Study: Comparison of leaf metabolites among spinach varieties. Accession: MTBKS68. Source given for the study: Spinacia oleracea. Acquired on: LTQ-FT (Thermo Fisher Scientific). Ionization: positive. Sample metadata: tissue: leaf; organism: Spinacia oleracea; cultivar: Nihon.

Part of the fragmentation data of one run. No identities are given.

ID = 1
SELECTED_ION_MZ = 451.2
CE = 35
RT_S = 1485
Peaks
1) 133.2;45
2) 137.3;20
3) 191.1;100
4) 209.1;100
5) 229.2;32
6) 358.0;26
7) 359.8;24
8) 360.7;21
9) 371.7;29
10) 389.9;36
11) 390.9;20
12) 397.6;24
13) 422.8;21
14) 424.5;42
15) 428.0;41
16) 433.0;69
17) 439.7;30
18) 442.3;56
$$$$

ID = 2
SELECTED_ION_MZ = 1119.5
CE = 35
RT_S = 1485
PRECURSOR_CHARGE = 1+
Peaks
1) 455.0;10
2) 551.2;6
3) 564.7;19
4) 663.5;31
5) 834.6;26
6) 853.1;12
7) 887.0;17
8) 942.7;62
9) 1007.0;100
10) 1028.8;11
11) 1039.1;16
12) 1101.0;26
$$$$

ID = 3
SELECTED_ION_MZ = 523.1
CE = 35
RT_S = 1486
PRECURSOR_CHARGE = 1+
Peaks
1) 347.1;100
$$$$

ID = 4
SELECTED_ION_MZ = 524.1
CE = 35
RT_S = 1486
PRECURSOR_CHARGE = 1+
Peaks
1) 347.1;65
2) 348.1;100
$$$$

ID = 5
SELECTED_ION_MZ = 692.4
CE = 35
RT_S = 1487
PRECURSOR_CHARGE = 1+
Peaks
1) 674.3;100
$$$$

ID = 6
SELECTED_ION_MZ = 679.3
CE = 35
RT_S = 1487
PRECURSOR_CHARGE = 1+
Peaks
1) 401.2;7
2) 464.2;17
3) 490.0;15
4) 508.2;7
5) 522.2;36
6) 603.1;4
7) 611.1;8
8) 629.2;15
9) 643.1;9
10) 647.2;100
$$$$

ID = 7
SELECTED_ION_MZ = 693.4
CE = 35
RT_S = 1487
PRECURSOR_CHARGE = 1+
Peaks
1) 675.3;100
$$$$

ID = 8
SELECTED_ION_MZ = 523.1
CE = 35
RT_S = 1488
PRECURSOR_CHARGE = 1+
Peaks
1) 347.1;100
$$$$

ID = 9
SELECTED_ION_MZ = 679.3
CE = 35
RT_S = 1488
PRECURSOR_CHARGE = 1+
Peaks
1) 401.2;4
2) 464.3;17
3) 490.2;16
4) 507.9;9
5) 522.2;30
6) 603.2;5
7) 611.3;6
8) 629.2;11
9) 643.2;7
10) 647.2;100
$$$$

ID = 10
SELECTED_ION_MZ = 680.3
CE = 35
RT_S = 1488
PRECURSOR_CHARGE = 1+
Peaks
1) 464.2;6
2) 465.3;12
3) 490.2;4
4) 491.2;14
5) 509.1;5
6) 522.3;10
7) 523.2;26
8) 612.3;5
9) 630.2;15
10) 644.1;9
11) 647.6;16
12) 648.3;100
13) 662.2;5
$$$$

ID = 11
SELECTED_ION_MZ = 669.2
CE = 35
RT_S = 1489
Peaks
1) 361.1;100
2) 537.1;49
$$$$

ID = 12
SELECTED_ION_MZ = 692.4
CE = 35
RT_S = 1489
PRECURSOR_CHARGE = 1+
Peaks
1) 674.4;100
$$$$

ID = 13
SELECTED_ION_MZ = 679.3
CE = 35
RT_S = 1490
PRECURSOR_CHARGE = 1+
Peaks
1) 401.2;5
2) 464.2;17
3) 490.1;17
4) 508.1;9
5) 522.1;31
6) 603.2;5
7) 611.2;5
8) 629.1;14
9) 643.2;7
10) 647.1;100
$$$$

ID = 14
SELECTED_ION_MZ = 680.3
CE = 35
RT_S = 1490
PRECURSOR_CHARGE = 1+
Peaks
1) 464.2;7
2) 465.3;13
3) 490.3;5
4) 491.2;10
5) 509.0;7
6) 522.1;7
7) 523.1;25
8) 604.2;5
9) 612.3;6
10) 630.1;14
11) 644.2;7
12) 648.1;100
$$$$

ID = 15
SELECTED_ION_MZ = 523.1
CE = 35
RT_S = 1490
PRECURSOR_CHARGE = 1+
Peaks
1) 347.1;100
$$$$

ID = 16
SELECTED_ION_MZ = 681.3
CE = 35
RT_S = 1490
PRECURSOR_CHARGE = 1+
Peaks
1) 465.1;6
2) 466.2;9
3) 491.2;5
4) 492.2;9
5) 510.1;5
6) 523.1;9
7) 524.2;23
8) 613.2;5
9) 631.1;15
10) 645.1;8
11) 649.1;100
$$$$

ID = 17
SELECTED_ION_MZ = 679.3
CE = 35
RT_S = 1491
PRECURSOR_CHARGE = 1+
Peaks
1) 401.2;6
2) 464.2;19
3) 490.1;13
4) 508.1;7
5) 522.1;29
6) 603.2;4
7) 611.2;6
8) 629.2;13
9) 643.1;7
10) 647.1;100
$$$$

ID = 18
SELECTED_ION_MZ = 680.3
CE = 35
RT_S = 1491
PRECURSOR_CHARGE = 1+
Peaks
1) 464.1;5
2) 465.2;14
3) 490.2;5
4) 491.2;11
5) 509.0;8
6) 522.2;9
7) 523.2;26
8) 604.1;5
9) 612.3;7
10) 630.1;15
11) 644.1;7
12) 647.5;10
13) 648.2;100
$$$$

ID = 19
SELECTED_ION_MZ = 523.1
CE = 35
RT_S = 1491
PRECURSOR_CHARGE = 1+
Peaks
1) 347.1;100
$$$$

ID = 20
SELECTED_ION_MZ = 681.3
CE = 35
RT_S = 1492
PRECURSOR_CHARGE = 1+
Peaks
1) 465.3;7
2) 466.2;8
3) 491.2;5
4) 492.2;11
5) 510.1;5
6) 522.2;4
7) 523.1;8
8) 524.1;21
9) 605.3;5
10) 613.3;6
11) 631.2;12
12) 645.2;7
13) 649.1;100
$$$$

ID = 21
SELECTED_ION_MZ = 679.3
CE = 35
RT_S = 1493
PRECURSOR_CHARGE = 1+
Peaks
1) 401.2;4
2) 464.2;18
3) 490.2;17
4) 507.9;7
5) 522.2;34
6) 603.3;5
7) 611.3;6
8) 629.1;13
9) 643.1;6
10) 647.2;100
$$$$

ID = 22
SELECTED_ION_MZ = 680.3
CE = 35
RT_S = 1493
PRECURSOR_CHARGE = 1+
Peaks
1) 464.3;6
2) 465.2;13
3) 490.2;4
4) 491.2;10
5) 509.1;7
6) 522.0;8
7) 523.1;27
8) 612.1;7
9) 630.3;12
10) 644.2;6
11) 648.1;100
$$$$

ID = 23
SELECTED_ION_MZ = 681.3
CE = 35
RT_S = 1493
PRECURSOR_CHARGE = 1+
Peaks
1) 465.1;7
2) 466.2;10
3) 491.2;5
4) 492.2;9
5) 510.1;4
6) 523.2;10
7) 524.1;20
8) 613.1;5
9) 631.1;14
10) 645.1;6
11) 649.1;100
$$$$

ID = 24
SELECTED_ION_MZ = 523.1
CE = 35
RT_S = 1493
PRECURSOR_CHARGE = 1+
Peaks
1) 347.1;100
$$$$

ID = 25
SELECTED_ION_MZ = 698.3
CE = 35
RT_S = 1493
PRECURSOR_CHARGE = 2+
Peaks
1) 522.1;9
2) 625.1;10
3) 647.2;29
4) 657.1;6
5) 679.2;100
6) 682.2;43
7) 685.1;9
8) 717.1;44
$$$$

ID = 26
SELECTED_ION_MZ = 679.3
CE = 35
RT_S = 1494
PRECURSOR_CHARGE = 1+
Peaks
1) 401.1;5
2) 464.1;16
3) 490.2;15
4) 508.0;7
5) 522.2;31
6) 603.2;6
7) 629.1;11
8) 643.2;8
9) 647.1;100
$$$$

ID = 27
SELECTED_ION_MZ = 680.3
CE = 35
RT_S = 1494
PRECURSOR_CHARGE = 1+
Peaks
1) 464.2;5
2) 465.2;12
3) 490.2;5
4) 491.2;9
5) 509.0;6
6) 522.2;8
7) 523.2;23
8) 604.2;5
9) 612.2;7
10) 630.1;12
11) 644.2;5
12) 648.2;100
$$$$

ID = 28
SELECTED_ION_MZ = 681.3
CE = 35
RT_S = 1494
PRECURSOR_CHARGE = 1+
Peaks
1) 465.4;6
2) 466.2;9
3) 491.1;5
4) 492.2;8
5) 510.0;5
6) 523.2;10
7) 524.2;18
8) 613.2;5
9) 631.2;13
10) 645.1;6
11) 649.2;100
$$$$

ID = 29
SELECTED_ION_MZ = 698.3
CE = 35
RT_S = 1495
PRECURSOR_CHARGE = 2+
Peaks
1) 508.1;4
2) 522.1;7
3) 625.1;9
4) 647.2;28
5) 657.2;8
6) 679.1;100
7) 682.2;40
8) 685.2;14
9) 717.1;48
$$$$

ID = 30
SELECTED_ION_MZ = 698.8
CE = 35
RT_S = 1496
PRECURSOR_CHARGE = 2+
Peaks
1) 522.1;9
2) 625.1;9
3) 647.3;26
4) 648.3;9
5) 657.2;8
6) 679.2;100
7) 680.2;29
8) 682.5;55
9) 685.1;12
10) 717.1;39
11) 718.2;19
$$$$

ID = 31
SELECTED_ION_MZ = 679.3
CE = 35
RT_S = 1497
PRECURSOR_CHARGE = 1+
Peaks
1) 401.2;5
2) 464.3;17
3) 490.1;14
4) 508.0;8
5) 522.2;31
6) 611.1;7
7) 629.2;13
8) 643.1;7
9) 647.1;100
$$$$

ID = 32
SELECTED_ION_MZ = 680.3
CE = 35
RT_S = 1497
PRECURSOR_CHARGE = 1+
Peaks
1) 464.2;5
2) 465.2;11
3) 491.2;10
4) 509.1;7
5) 522.3;7
6) 523.1;23
7) 612.3;5
8) 630.1;14
9) 644.2;8
10) 648.1;100
$$$$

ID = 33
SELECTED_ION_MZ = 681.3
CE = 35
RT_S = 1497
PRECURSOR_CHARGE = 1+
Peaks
1) 465.2;5
2) 466.3;11
3) 491.2;5
4) 492.2;10
5) 510.1;5
6) 523.1;11
7) 524.1;20
8) 605.2;4
9) 613.1;5
10) 631.3;13
11) 645.1;6
12) 649.1;100
$$$$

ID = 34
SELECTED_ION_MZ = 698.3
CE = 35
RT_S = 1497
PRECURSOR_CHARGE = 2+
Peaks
1) 472.1;4
2) 522.2;11
3) 625.1;10
4) 647.1;29
5) 657.2;10
6) 666.2;5
7) 679.1;100
8) 682.2;46
9) 685.2;11
10) 717.2;54
$$$$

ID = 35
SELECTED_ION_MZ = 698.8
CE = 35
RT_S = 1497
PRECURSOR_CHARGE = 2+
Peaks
1) 522.1;10
2) 625.2;9
3) 647.2;23
4) 648.3;6
5) 657.1;7
6) 679.1;100
7) 680.2;22
8) 682.4;49
9) 685.1;11
10) 717.1;43
11) 718.1;14
$$$$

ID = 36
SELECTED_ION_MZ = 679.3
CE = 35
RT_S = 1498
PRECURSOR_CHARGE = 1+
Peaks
1) 401.2;5
2) 464.2;17
3) 490.0;15
4) 508.0;9
5) 522.1;35
6) 603.2;4
7) 611.2;6
8) 629.2;15
9) 643.1;7
10) 647.2;100
$$$$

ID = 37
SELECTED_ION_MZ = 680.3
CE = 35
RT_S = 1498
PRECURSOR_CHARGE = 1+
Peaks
1) 464.2;6
2) 465.3;16
3) 490.1;5
4) 491.1;10
5) 509.1;6
6) 522.3;9
7) 523.1;21
8) 604.2;4
9) 612.1;5
10) 630.1;13
11) 644.3;6
12) 648.1;100
13) 662.0;4
$$$$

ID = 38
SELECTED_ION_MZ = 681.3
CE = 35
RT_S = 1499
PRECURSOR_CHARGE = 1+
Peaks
1) 465.2;9
2) 466.3;12
3) 491.2;6
4) 492.2;10
5) 509.1;4
6) 510.1;5
7) 523.1;12
8) 524.1;24
9) 605.3;5
10) 613.3;5
11) 631.2;15
12) 645.1;10
13) 648.6;22
14) 649.3;100
$$$$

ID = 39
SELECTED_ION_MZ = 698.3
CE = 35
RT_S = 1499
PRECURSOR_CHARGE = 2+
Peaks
1) 522.1;9
2) 625.2;11
3) 643.3;4
4) 647.1;29
5) 657.2;7
6) 666.2;5
7) 679.1;100
8) 682.2;48
9) 685.1;12
10) 717.1;46
$$$$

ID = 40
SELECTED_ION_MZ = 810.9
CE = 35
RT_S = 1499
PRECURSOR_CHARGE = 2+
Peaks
1) 308.3;4
2) 666.0;17
3) 671.2;5
4) 679.7;51
5) 680.5;48
6) 722.6;24
7) 727.6;7
8) 736.3;100
9) 737.0;83
10) 788.1;28
11) 793.2;16
12) 994.5;4
13) 1065.5;16
14) 1066.5;6
15) 1164.5;27
16) 1165.6;16
17) 1221.6;13
18) 1222.5;6
$$$$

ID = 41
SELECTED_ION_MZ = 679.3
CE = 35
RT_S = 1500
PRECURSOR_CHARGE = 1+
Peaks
1) 401.2;6
2) 464.2;20
3) 490.2;15
4) 508.0;9
5) 522.1;32
6) 603.2;5
7) 611.2;7
8) 629.1;11
9) 643.1;7
10) 647.1;100
$$$$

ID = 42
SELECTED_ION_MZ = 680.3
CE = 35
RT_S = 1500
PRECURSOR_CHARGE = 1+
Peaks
1) 464.2;5
2) 465.2;12
3) 490.3;4
4) 491.2;9
5) 509.1;8
6) 522.1;5
7) 523.1;26
8) 612.2;5
9) 630.2;15
10) 644.1;8
11) 648.1;100
$$$$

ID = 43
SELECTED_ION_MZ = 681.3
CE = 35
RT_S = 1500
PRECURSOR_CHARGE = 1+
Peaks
1) 465.2;7
2) 466.2;11
3) 491.1;4
4) 492.2;9
5) 510.1;5
6) 523.1;8
7) 524.2;22
8) 613.2;5
9) 631.3;10
10) 645.3;6
11) 649.1;100
$$$$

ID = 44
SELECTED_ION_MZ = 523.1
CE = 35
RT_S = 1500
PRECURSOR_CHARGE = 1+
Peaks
1) 347.1;100
2) 361.1;11
$$$$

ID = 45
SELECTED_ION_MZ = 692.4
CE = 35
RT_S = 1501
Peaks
1) 674.3;100
$$$$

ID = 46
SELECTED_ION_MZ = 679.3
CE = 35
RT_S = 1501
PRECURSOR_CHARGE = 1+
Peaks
1) 401.2;8
2) 464.2;18
3) 490.1;17
4) 508.1;10
5) 522.2;34
6) 611.1;7
7) 629.1;13
8) 643.1;8
9) 647.2;100
10) 661.2;4
$$$$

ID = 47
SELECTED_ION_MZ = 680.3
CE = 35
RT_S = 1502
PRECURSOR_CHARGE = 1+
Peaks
1) 464.4;6
2) 465.3;11
3) 491.1;9
4) 509.1;8
5) 522.2;10
6) 523.2;24
7) 612.2;6
8) 630.2;11
9) 644.2;7
10) 648.1;100
$$$$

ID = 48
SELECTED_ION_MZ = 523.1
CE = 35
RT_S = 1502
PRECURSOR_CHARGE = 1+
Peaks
1) 347.1;100
2) 361.1;31
$$$$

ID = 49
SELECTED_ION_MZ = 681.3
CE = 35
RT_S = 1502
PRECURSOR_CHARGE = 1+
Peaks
1) 465.3;6
2) 466.3;8
3) 491.2;5
4) 492.2;8
5) 523.2;10
6) 524.2;18
7) 605.2;5
8) 613.1;5
9) 631.1;12
10) 645.3;7
11) 649.1;100
$$$$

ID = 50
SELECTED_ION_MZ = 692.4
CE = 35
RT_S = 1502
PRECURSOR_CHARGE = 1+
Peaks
1) 674.3;100
$$$$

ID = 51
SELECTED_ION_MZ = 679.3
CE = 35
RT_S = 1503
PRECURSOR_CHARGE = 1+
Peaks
1) 401.2;5
2) 464.2;18
3) 490.1;16
4) 508.1;8
5) 522.1;30
6) 603.3;4
7) 611.1;6
8) 619.1;4
9) 629.1;15
10) 643.2;6
11) 647.2;100
12) 661.0;4
$$$$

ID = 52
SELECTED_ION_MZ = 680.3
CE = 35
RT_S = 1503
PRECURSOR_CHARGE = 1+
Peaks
1) 464.2;5
2) 465.3;14
3) 491.2;13
4) 509.0;6
5) 522.1;6
6) 523.1;27
7) 612.2;7
8) 630.2;10
9) 644.2;6
10) 648.1;100
$$$$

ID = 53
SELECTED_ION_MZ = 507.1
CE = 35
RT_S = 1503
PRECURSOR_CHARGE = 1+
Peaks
1) 331.1;100
$$$$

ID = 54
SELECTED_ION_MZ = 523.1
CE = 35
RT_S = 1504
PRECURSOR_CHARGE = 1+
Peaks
1) 347.1;100
2) 361.1;90
$$$$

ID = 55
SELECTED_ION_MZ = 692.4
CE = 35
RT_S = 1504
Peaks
1) 674.3;100
$$$$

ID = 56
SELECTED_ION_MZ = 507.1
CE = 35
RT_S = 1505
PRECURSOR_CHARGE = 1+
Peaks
1) 331.1;100
$$$$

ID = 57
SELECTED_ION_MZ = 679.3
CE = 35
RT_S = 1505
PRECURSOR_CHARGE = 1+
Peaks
1) 401.2;5
2) 464.2;18
3) 490.1;17
4) 508.0;9
5) 522.1;35
6) 603.1;5
7) 611.2;7
8) 619.2;4
9) 629.1;13
10) 643.1;7
11) 647.2;100
$$$$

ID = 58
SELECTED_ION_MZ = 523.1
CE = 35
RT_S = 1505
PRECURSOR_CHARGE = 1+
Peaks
1) 347.1;80
2) 361.1;100
$$$$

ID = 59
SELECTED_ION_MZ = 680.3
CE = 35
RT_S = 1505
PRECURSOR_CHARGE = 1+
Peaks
1) 464.2;5
2) 465.3;15
3) 491.1;11
4) 509.1;6
5) 522.3;9
6) 523.1;24
7) 612.1;6
8) 630.2;15
9) 644.1;8
10) 648.2;100
$$$$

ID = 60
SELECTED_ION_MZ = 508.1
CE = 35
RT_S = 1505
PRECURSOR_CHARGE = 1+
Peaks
1) 331.1;37
2) 332.1;100
$$$$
